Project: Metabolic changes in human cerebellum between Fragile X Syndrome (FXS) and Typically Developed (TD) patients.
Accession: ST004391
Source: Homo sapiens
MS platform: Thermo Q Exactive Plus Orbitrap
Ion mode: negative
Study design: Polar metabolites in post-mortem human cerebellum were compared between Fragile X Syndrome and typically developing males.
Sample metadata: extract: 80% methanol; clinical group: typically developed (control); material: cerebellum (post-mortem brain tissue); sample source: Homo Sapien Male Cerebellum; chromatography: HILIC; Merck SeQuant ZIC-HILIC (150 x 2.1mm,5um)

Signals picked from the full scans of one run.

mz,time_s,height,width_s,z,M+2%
201.113,133,7.6e4,9,-,-
369.228,133,3.2e4,19,-,-
155.070,133,2.7e4,13,-,-
109.076,133,2.6e4,16,-,-
409.236,133,1.4e5,9,1,5
311.654,133,5.2e4,10,2,-
554.311,133,3.8e4,9,1,-
624.316,133,3.6e4,10,1,-
217.108,134,6.1e4,10,-,-
224.062,134,3.8e4,6,-,-
776.455,134,3.7e4,12,-,-
96.968,134,3.2e4,21,-,-
137.060,134,3.2e4,19,-,-
158.892,134,2.9e4,12,-,-
145.086,134,2.8e4,20,-,-
329.234,134,2.3e5,7,1,-
748.929,136,1.1e5,12,-,-
97.039,136,5.6e4,10,-,-
111.019,136,4.9e4,10,-,-
163.076,136,3.0e4,7,-,-
161.046,137,7.0e4,7,-,-
134.071,137,6.8e4,10,-,-
108.055,137,6.6e4,7,-,-
183.004,137,5.2e4,9,-,-
125.035,137,5.0e4,9,-,-
356.173,137,4.6e4,10,2,-
775.953,137,3.8e4,9,-,-
183.967,137,3.1e4,21,-,-
733.906,137,2.9e4,9,-,-
159.067,139,2.4e5,6,-,-
118.040,139,2.4e5,6,-,-
107.043,139,2.3e5,7,-,-
133.051,139,2.3e5,6,-,-
163.062,139,2.3e5,9,-,-
122.035,139,2.1e5,7,-,-
121.051,139,1.9e5,7,-,-
175.062,139,1.8e5,7,-,-
147.067,139,1.8e5,7,-,-
198.078,139,1.7e5,7,-,-
189.078,139,1.6e5,4,-,-
